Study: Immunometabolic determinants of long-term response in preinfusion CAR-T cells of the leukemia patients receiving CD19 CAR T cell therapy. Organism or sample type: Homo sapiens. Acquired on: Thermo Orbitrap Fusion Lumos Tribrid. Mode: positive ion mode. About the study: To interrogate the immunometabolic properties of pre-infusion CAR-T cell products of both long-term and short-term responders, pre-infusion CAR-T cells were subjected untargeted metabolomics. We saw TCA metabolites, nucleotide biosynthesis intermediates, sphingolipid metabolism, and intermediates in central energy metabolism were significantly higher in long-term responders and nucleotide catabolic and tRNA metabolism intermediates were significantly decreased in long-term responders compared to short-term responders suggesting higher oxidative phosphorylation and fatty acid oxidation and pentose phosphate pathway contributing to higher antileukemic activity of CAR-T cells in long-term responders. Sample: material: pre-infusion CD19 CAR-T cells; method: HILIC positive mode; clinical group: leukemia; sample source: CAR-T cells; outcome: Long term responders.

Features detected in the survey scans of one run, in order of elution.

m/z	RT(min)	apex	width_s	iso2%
292.9600	6.92	4.3e5	2	-
366.9754	6.92	3.7e5	2	-
226.9880	6.92	2.9e5	2	-
128.9534	6.92	2.3e5	2	-
580.1160	6.93	1.1e6	2	-
284.9724	6.93	1.0e6	3	-
580.0012	6.93	7.7e5	2	-
498.1128	6.93	7.5e5	2	-
497.9982	6.93	6.4e5	3	-
271.9729	6.93	5.5e5	3	-
81.0447	6.93	3.1e5	6	-
104.9956	6.94	7.3e5	2	-
625.9854	6.94	4.3e5	3	-
197.0489	6.94	1.3e5	3	-
269.0304	6.95	1.0e6	5	-
80.9478	6.95	6.7e5	8	-
120.9872	6.95	4.6e5	2	-
162.9978	6.95	1.7e5	3	-
638.5139	6.96	8.0e5	7	-
664.9978	6.98	1.2e6	6	-
161.0184	6.98	1.1e6	7	-
654.9698	6.98	9.3e5	4	-
284.9933	6.98	8.9e5	7	-
492.9606	6.98	8.3e5	3	-
574.9635	6.98	7.8e5	5	-
736.9726	6.98	7.1e5	6	-
87.7496	6.98	6.6e5	8	-
93.6703	6.98	6.0e5	5	-
108.2524	6.98	5.6e5	8	-
328.9541	6.98	5.2e5	5	-
75.4470	6.98	1.2e6	5	-
84.5570	6.98	1.1e6	5	-
108.2502	6.98	9.4e5	6	-
128.7510	6.98	7.5e5	6	-
93.6685	6.98	7.0e5	5	-
149.2519	6.98	4.8e5	5	-
187.0084	6.99	8.3e5	7	-
84.5587	6.99	6.5e5	6	-
747.0007	6.99	5.4e5	6	-
272.0058	7.00	1.1e6	6	-
433.0498	7.00	9.5e5	4	-
202.0885	7.00	8.4e5	7	-
351.0343	7.00	7.7e5	5	-
350.9689	7.00	7.4e5	6	-
410.9574	7.00	6.5e5	7	-
87.7512	7.00	6.4e5	7	-
299.0087	7.00	6.1e5	7	-
273.8096	7.00	6.0e5	5	-
556.9955	7.00	5.7e5	12	-
128.7537	7.00	5.5e5	7	-
354.0092	7.00	5.2e5	7	-
264.3137	7.00	4.6e5	5	-
200.0614	7.00	3.7e5	4	-
133.9824	7.01	8.1e5	6	-
186.9830	7.01	6.8e5	11	-
172.9798	7.01	6.3e5	9	-
104.9882	7.02	9.2e5	3	-
789.9919	7.02	6.4e5	10	-
201.0695	7.02	5.6e5	3	-
666.9866	7.03	9.2e5	6	-
366.9752	7.03	3.5e5	8	-
584.9839	7.04	1.1e6	3	-
625.9855	7.04	9.5e5	4	-
707.9893	7.04	6.2e5	2	-
748.9902	7.04	5.9e5	5	-
721.0045	7.04	3.3e5	5	-
297.9888	7.06	6.2e5	8	-
636.9763	7.06	5.2e5	5	-
526.9877	7.06	2.3e5	4	-
675.9652	7.07	3.6e5	4	-
638.9989	7.07	3.1e5	5	-
83.0603	7.08	5.9e5	14	-
768.9585	7.08	4.5e5	3	-
538.9688	7.08	4.1e5	5	-
90.0913	7.08	3.4e5	20	-
124.0869	7.08	3.4e5	2	-
492.9604	7.08	3.2e5	6	-
99.0552	7.08	3.2e5	4	-
537.1660	7.08	2.7e5	45	-
271.9728	7.09	7.6e5	6	-
292.9599	7.09	6.9e5	6	-
435.9789	7.09	5.9e5	4	-
775.0883	7.09	5.2e5	5	-
456.9662	7.09	4.6e5	4	-
517.9819	7.09	4.4e5	5	-
374.9629	7.09	4.3e5	7	-
174.0136	7.09	4.2e5	5	-
448.9784	7.09	4.0e5	6	-
464.8915	7.09	3.3e5	3	-
353.9762	7.09	3.0e5	6	-
226.9882	7.09	2.9e5	7	-
610.1842	7.09	2.9e5	4	-
599.9849	7.09	2.9e5	4	-
87.0553	7.09	2.8e5	36	-
580.1152	7.09	2.5e5	4	-
128.9535	7.10	2.4e5	13	-
338.0199	7.11	3.9e5	4	-
611.0819	7.13	1.2e6	9	-
284.9724	7.13	7.4e5	9	-
693.0850	7.13	7.1e5	7	-
